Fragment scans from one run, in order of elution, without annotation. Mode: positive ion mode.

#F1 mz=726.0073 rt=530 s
>50%:
117.094; 175.136; 233.177
15-50%:
186.127; 505.302; 389.251; 157.128; 117.058; 447.289; 99.085; 621.385; 447.261; 563.341; 87.048; 389.215; 115.079; 679.425; 699.473; 157.108; 215.152; 313.200; 331.212
4-15%:
175.100; 622.388; 133.088; 448.294; 723.475; 680.432; 331.175; 703.462; 429.279; 448.269; 564.339; 699.989; 371.240; 723.136

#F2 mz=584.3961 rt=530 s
>50%:
582.369
15-50%:
447.295; 117.095; 581.386; 581.718; 582.870; 389.254; 582.047; 115.079; 563.381; 175.138; 505.334; 319.136; 313.200; 103.044
4-15%:
389.223; 432.251; 377.181; 551.304; 493.262; 461.270; 371.249; 503.320; 577.357; 519.322; 331.213; 233.178; 435.226; 461.776; 99.085; 299.144; 255.162; 429.292; 151.069

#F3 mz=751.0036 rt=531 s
>50%:
750.995
15-50%:
117.095
4-15%:
175.135; 233.175; 747.819; 389.256; 748.153; 447.295; 186.128; 505.335; 99.085; 747.486; 748.489; 157.126; 549.320
<4%:
723.444; 115.080; 157.106; 607.366; 491.282; 749.487; 313.200; 375.198; 665.402; 563.368; 103.042; 331.211; 433.233; 621.420; 679.462; 721.495; 161.085; 176.140; 81.036; 506.345; 255.162

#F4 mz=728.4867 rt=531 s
>50%:
728.481
4-15%:
117.095; 175.137; 447.260; 447.294; 505.301; 621.384; 389.217
<4%:
563.344; 233.178; 389.253; 505.329; 679.425; 117.059; 157.126; 99.084; 699.478; 87.049; 157.107; 313.201; 699.982; 331.210; 186.112; 115.080; 564.354; 186.125; 255.161; 680.429; 81.037; 371.242; 215.145; 448.298; 177.121; 108.090; 175.099; 622.393

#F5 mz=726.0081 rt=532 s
>50%:
117.095; 175.136; 233.179
15-50%:
389.253; 447.257; 621.390; 447.293; 157.125; 563.342; 99.086; 389.217; 117.059; 505.335; 679.423; 115.079; 505.301; 186.128; 313.202; 175.099; 722.488; 331.210; 87.050; 215.148; 448.296; 704.122
4-15%:
331.180; 699.978; 176.141; 622.390; 233.141; 390.260; 680.430; 177.120; 699.478; 506.311; 291.219

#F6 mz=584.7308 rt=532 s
>50%:
117.095; 582.374; 581.380; 581.718; 582.054; 389.249
15-50%:
175.135; 582.868; 447.293; 563.372; 505.336; 371.244; 377.186; 233.175; 157.125; 87.050; 108.092; 177.115; 313.206; 331.212; 89.065; 403.234; 99.082; 567.045; 448.292; 461.271
4-15%:
81.036; 503.324; 506.342; 519.318; 577.357

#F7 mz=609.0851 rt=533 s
>50%:
117.095; 447.294; 389.252; 175.137
15-50%:
505.335; 509.297; 133.090; 393.210; 563.377; 331.211; 567.341; 177.116; 233.179; 99.085; 451.260; 87.049; 371.241; 89.064; 606.402; 448.294; 115.081; 469.292; 498.310; 313.204; 445.278; 429.279; 506.332; 81.037; 440.271; 527.329; 606.059; 556.361
4-15%:
564.388

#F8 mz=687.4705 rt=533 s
>50%:
117.095; 175.136; 133.089; 89.064; 177.117
15-50%:
87.049; 629.758; 629.425; 99.085; 157.128; 447.289; 535.347; 630.093; 637.415; 389.255; 684.109; 563.376; 115.079; 685.446; 233.177; 491.302; 651.424; 108.089; 653.409; 621.416; 639.396; 477.304; 173.100; 655.399; 521.324; 505.334; 625.376; 166.093; 144.082; 363.204; 463.285

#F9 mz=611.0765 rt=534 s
>50%:
611.068
15-50%:
117.095; 447.291; 389.252
4-15%:
567.337; 175.137; 505.336; 87.048; 393.211; 133.090; 371.242; 585.370; 313.200; 563.378; 115.080; 331.212; 177.115; 233.178; 382.231; 144.080; 440.266; 469.293; 99.085; 451.252; 445.283; 487.327; 390.256; 255.160; 498.818; 564.383
<4%:
527.331

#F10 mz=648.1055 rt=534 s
>50%:
117.095; 175.137
15-50%:
645.425; 645.094; 157.126; 233.178; 103.043; 115.080; 447.292; 108.089; 133.090; 177.115; 89.065; 99.086; 644.752; 505.302; 87.050; 186.127; 447.254; 563.367; 403.242; 435.263; 483.289; 371.242; 565.353; 419.265; 389.247; 407.228; 625.394
4-15%:
433.281; 505.337; 595.360; 425.266; 476.285; 645.737

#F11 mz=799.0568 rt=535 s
>50%:
117.095; 175.136; 233.177
15-50%:
157.125; 447.292; 389.254; 767.476; 796.524; 535.312; 99.085; 651.396; 593.353; 505.335; 709.435; 103.044; 186.127; 419.226; 477.270; 157.109; 115.079; 796.179; 563.380; 795.529; 796.854; 361.185; 797.190; 147.070; 87.049; 215.149; 331.209; 652.404; 205.110; 108.089; 215.164; 291.219
4-15%:
371.242

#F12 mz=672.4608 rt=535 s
>50%:
670.457; 670.961
15-50%:
669.443; 117.095
4-15%:
133.089; 669.948; 175.135; 115.079; 177.114; 233.179; 447.293; 669.764; 99.084; 615.077; 667.427; 87.049; 89.063; 505.324; 563.381; 637.409; 595.375; 567.331; 535.342; 614.747
<4%:
437.240; 465.262; 363.203; 625.382; 157.124; 553.315; 407.227; 421.240

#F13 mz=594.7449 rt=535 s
>50%:
389.253; 447.291; 117.094; 505.333; 175.133; 581.350
15-50%:
592.379; 313.202; 563.377; 349.182; 465.262; 371.241; 87.049; 233.176; 331.212; 115.078; 591.379; 255.158; 407.223; 186.128; 592.129; 591.710; 564.375; 133.089; 591.879; 429.282; 144.082; 173.102; 476.300; 545.364; 506.331; 157.122; 503.318

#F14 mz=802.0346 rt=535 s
>50%:
802.030
4-15%:
117.095; 175.136; 447.293; 389.253; 233.177; 157.125; 767.477; 505.335; 709.435; 651.395
<4%:
186.128; 157.107; 477.267; 99.085; 419.227; 535.309; 593.355; 103.044; 563.378; 313.202; 215.147; 361.185; 768.484; 147.069; 331.211; 115.079; 87.049; 621.412; 652.398; 172.094; 710.445; 273.189; 594.358; 205.110; 244.165

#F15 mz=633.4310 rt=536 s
>50%:
117.096; 630.416; 630.079; 133.091; 233.176; 447.294; 157.126; 103.043; 630.737; 99.086; 87.049; 89.064; 175.138; 505.299; 563.369; 389.258; 631.073
15-50%:
115.080; 631.413; 611.069; 177.116; 389.226; 447.261; 410.252; 477.297; 611.402; 621.387; 291.217; 405.212; 374.218; 433.246; 461.292; 313.201; 377.218; 419.227

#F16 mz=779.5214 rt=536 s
>50%:
779.517
4-15%:
117.095; 175.136; 447.295; 389.251; 607.365; 549.327
<4%:
665.409; 723.455; 157.107; 505.337; 103.043; 157.125; 233.178; 186.128; 491.286; 375.203; 433.240; 563.381; 115.079; 99.086; 331.213; 87.049; 621.418; 724.453; 313.202; 608.373; 448.299; 215.147; 666.415; 133.090; 161.083; 390.253; 550.328; 750.509; 371.241

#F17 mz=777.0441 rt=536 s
>50%:
117.095; 175.136; 99.085
15-50%:
157.125; 233.177; 103.043; 607.365; 389.254; 447.294; 115.079; 505.336; 723.453; 665.409; 186.126; 157.108; 491.284; 433.242; 563.378; 375.201; 313.203; 161.085; 331.212; 215.148; 549.320; 108.090; 621.418; 137.112; 87.048; 291.216; 666.413
4-15%:
371.242; 390.260; 608.368; 724.450; 448.296; 219.123

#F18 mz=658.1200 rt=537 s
>50%:
117.095; 175.136; 133.090
15-50%:
87.049; 115.079; 157.125; 99.085; 177.116; 389.252; 505.334; 89.064; 447.302; 637.414; 535.344; 563.376; 655.431; 283.176; 349.186; 419.262; 331.206; 579.371; 639.396; 655.088; 233.176; 186.127; 521.327; 333.189; 565.359; 477.308; 108.090; 137.110; 291.217; 449.271

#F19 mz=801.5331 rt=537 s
>50%:
801.529
4-15%:
117.095; 175.135; 447.295; 709.434; 186.126; 157.125; 593.350; 233.177
<4%:
389.253; 651.392; 505.333; 535.311; 767.482; 157.108; 477.266; 419.226; 99.085; 563.374; 103.043; 215.150; 768.479; 799.056; 115.080; 313.202; 361.186; 371.239; 621.420; 244.167; 679.459; 331.216; 652.400; 798.509; 172.093; 737.498; 390.252

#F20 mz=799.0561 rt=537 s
>50%:
175.137; 117.095; 795.539; 157.125; 186.127; 389.253
15-50%:
447.292; 709.428; 477.267; 103.043; 593.353; 233.177; 505.335; 651.392; 767.479; 115.079; 419.230; 795.052; 563.378; 87.049; 796.177; 535.308; 448.292; 796.515; 215.149; 99.084; 273.190; 205.111; 147.069; 796.048; 768.477; 796.857; 361.182; 710.434; 797.494; 331.210

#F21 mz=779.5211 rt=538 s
>50%:
779.516
4-15%:
117.095; 175.137; 186.128; 389.255; 447.293; 723.451
<4%:
157.106; 233.178; 505.334; 549.325; 157.125; 491.285; 103.043; 607.370; 433.242; 665.407; 375.200; 99.084; 563.377; 313.199; 161.085; 724.458; 215.148; 621.422; 115.079; 666.417; 331.212; 679.460; 179.103; 81.035; 564.379; 506.338; 118.098; 371.242; 87.049

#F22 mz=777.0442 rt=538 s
>50%:
175.137; 117.095; 233.178
15-50%:
389.253; 447.292; 157.124; 723.451; 607.371; 491.283; 433.243; 665.410; 505.336; 186.128; 157.110; 99.086; 103.044; 549.326; 115.079; 179.102; 313.202; 375.202; 563.375; 666.418; 133.090; 108.090; 724.451; 331.213; 448.298; 371.239
4-15%:
161.085; 608.367; 87.049; 773.513; 390.255; 234.180; 621.416

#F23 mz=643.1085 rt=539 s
>50%:
133.089; 175.138; 117.095; 157.128; 389.249
15-50%:
115.079; 233.177; 640.081; 177.116; 640.411; 641.432; 447.290; 87.049; 371.243; 103.044; 549.352; 639.747; 579.381; 505.330; 99.083; 563.379; 595.371; 535.347; 565.361; 621.417; 437.238; 639.386; 491.314; 637.406; 377.213; 435.261; 313.199; 607.399; 611.359

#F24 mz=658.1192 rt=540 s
>50%:
447.293; 117.094; 175.136; 505.335; 233.177
15-50%:
389.252; 133.089; 655.383; 157.126; 563.382; 177.115; 331.213; 99.086; 597.352; 621.416; 115.078; 654.758; 506.343; 656.402; 89.063; 166.093; 491.301; 313.203; 539.304; 542.336; 481.264; 564.380; 445.284; 455.278; 654.421; 629.399; 600.878; 390.259

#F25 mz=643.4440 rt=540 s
>50%:
117.096; 447.295; 175.137; 389.253; 133.090; 89.065; 640.418; 115.080; 505.336; 563.373; 233.178
15-50%:
99.084; 621.420; 331.210; 611.359; 313.199; 87.049; 177.115; 437.236; 433.265; 553.315; 371.241; 549.356; 157.108; 435.253; 506.338; 561.364; 157.129; 144.083; 448.296; 625.380

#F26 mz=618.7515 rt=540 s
>50%:
615.739; 615.407; 616.076
15-50%:
447.297; 117.096; 616.409; 389.250; 505.336; 563.374; 363.167; 175.138
4-15%:
595.333; 616.739; 115.079; 99.085; 157.108; 177.116; 425.246; 103.044; 454.270; 603.413; 512.308; 233.178; 479.248; 371.243; 331.211; 313.201; 570.361; 421.218; 512.815; 429.276; 537.284; 506.342; 393.209

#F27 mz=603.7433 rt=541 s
>50%:
117.094; 389.251; 447.292; 175.137; 600.727; 601.061
15-50%:
505.335; 313.199; 115.079; 601.399; 331.211; 103.044; 377.182; 233.180; 563.373; 435.222; 319.140; 371.241; 99.085; 157.125; 490.299; 461.280; 87.048; 133.088; 551.303; 448.304; 493.265; 403.240; 577.351; 432.258

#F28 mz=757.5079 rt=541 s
>50%:
757.502
4-15%:
117.095; 175.136; 447.294; 389.252; 447.259; 186.128; 505.331
<4%:
737.474; 389.216; 505.305; 679.428; 621.389; 563.341; 157.107; 233.177; 563.370; 117.059; 331.211; 157.125; 313.201; 99.084; 115.080; 175.099; 622.385; 738.469; 215.147; 448.296; 371.237; 680.429; 87.048; 564.348; 331.174; 729.001; 728.499; 81.037

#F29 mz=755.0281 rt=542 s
>50%:
117.094; 175.136; 752.491; 752.156; 447.292; 389.253; 752.826; 157.126; 621.385; 233.178; 737.469
15-50%:
563.342; 447.260; 505.304; 389.215; 679.432; 753.159; 186.126; 313.199; 157.106; 117.058; 99.085; 738.477; 115.079; 728.502; 108.090; 81.037; 371.240; 680.430; 291.218; 118.098; 137.113; 87.048; 448.297; 622.386; 390.258

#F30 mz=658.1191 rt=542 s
>50%:
654.760; 654.425; 655.092; 117.096
15-50%:
447.297; 505.335; 175.135; 133.089; 389.252; 655.412; 563.379; 157.125; 99.084; 233.177; 539.303; 89.064; 87.049; 597.348; 484.298; 656.404; 564.378; 481.263; 115.079; 621.420; 598.350; 455.275; 331.214; 542.333; 103.043; 186.128; 571.857; 429.281; 371.241; 506.334

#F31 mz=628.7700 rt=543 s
>50%:
355.072; 299.063; 223.066
15-50%:
285.012; 356.073; 225.046; 117.095; 371.103; 357.070; 359.031; 447.293
4-15%:
505.334; 281.054; 389.253; 393.213; 372.106; 300.062; 175.137; 133.090; 224.066; 373.087; 563.378; 341.020; 157.126; 286.015; 625.385; 149.048; 301.062; 429.093; 313.198; 266.999; 297.085; 331.211; 361.026; 167.060; 567.341

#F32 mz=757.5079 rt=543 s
>50%:
757.503
4-15%:
117.095; 175.136; 447.292; 389.252; 505.299; 737.468
<4%:
389.218; 447.259; 621.384; 505.331; 563.377; 117.059; 679.426; 233.178; 186.127; 99.085; 157.123; 563.340; 313.199; 81.036; 331.213; 738.474; 215.145; 564.372; 244.166; 680.434; 87.048; 175.102; 371.243; 506.337; 115.079; 545.364; 390.258; 371.206; 708.472

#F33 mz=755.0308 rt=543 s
>50%:
175.136; 117.095; 752.489; 447.294; 752.157; 389.251
15-50%:
157.125; 737.470; 505.332; 447.260; 505.299; 621.383; 233.178; 679.432; 117.059; 115.079; 752.818; 751.514; 186.128; 563.375; 389.214; 563.343; 313.202; 87.049; 753.497; 99.087; 244.169; 564.347; 753.160; 81.036; 291.219; 728.506; 331.210; 506.307; 752.014; 137.112

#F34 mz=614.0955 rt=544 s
>50%:
117.095; 447.289; 389.248; 355.071; 611.391; 175.137; 611.892; 133.090; 505.332
15-50%:
177.118; 115.080; 99.086; 285.010; 157.123; 563.375; 564.376; 233.178; 223.066; 433.282; 356.073; 371.107; 581.347; 313.201; 610.729; 299.061; 144.083; 108.090; 349.180; 331.202; 612.398; 611.067; 371.241

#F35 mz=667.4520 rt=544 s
>50%:
117.094; 664.434; 175.136; 133.090
15-50%:
447.294; 115.080; 664.086; 103.044; 99.083; 89.063; 665.421; 393.210; 389.252; 175.099; 593.368; 664.763; 157.126; 433.236; 645.423; 377.182; 186.129; 374.223; 417.266; 506.341; 505.326; 432.263; 645.756; 664.937; 166.095; 563.341; 177.117
4-15%:
81.034; 644.758; 349.186; 477.293; 363.200

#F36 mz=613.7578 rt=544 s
>50%:
117.095; 447.295; 355.073; 389.252; 133.090; 505.333
15-50%:
175.136; 611.392; 313.201; 581.349; 115.080; 349.183; 563.381; 285.013; 99.084; 177.115; 157.126; 371.242; 233.176; 223.066; 407.226; 465.270; 611.893; 356.072; 331.209; 476.293; 610.735; 448.296; 610.402; 87.049; 89.065; 611.076; 523.306; 357.065

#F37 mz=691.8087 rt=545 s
>50%:
175.136; 117.095; 133.090
15-50%:
177.117; 99.085; 157.126; 233.179; 563.380; 447.292; 389.249; 391.230; 89.065; 115.079; 688.780; 505.331; 634.093; 435.256; 144.080; 639.391; 609.379; 621.420; 653.409; 565.359; 683.416; 579.373; 419.262; 393.215; 593.387; 493.297; 637.413; 623.399; 463.288; 291.219; 681.435; 688.436

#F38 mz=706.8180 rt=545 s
>50%:
117.095; 175.136; 133.090
15-50%:
115.080; 389.250; 99.086; 89.064; 157.125; 233.177; 649.107; 447.291; 166.095; 177.116; 648.769; 703.452; 649.440; 393.214; 535.344; 695.460; 491.303; 521.328; 144.081; 703.798; 505.338; 667.428; 681.442; 593.378; 477.310; 433.270; 621.404; 479.283; 625.382; 463.285; 683.423; 699.411
4-15%:
563.378

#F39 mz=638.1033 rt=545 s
>50%:
635.151
15-50%:
117.096; 635.080; 636.151; 635.404; 87.049; 175.137; 233.179; 157.126; 447.295; 389.257; 505.338; 103.043; 634.739; 133.090; 99.085; 615.738; 177.116; 115.079; 437.234; 563.373; 433.245
4-15%:
616.082; 621.422; 435.256; 89.064; 477.272; 579.367; 331.212; 449.241; 419.227; 417.268; 313.202; 449.278

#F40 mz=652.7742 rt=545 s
>50%:
117.095
15-50%:
175.136; 133.089; 99.085; 649.744; 447.283; 103.043; 87.049; 115.080; 650.424; 505.333; 177.117; 505.305; 233.180; 650.095; 630.420; 89.063; 157.125; 389.253; 649.422; 431.263; 389.221; 637.410; 563.372; 622.422
4-15%:
477.265; 609.387; 507.308; 403.234; 477.305; 371.241; 405.251; 476.293; 579.380; 144.081; 535.330

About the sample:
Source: Mus musculus
Acquired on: impact
Study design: Fecal metabolomics of mice infected with Trypanosoma cruzi (Chagas disease model) compared with uninfected mice. Feces were collected repeatedly from before infection up to 90 days post-infection.
Sample: method: LC-MS C18 positive ESI, maXis Impact; material: feces; treatment: Trypanosoma cruzi infection (CL+Luc); time: day 90 post-infection; extract: 50% methanol; latitude and longitude as deposited: 32.84 N, 117.26 W; health: Chagas disease (infected); infection phase: post
Keywords: Chagas, fecal, Trypanosoma cruzi
MassIVE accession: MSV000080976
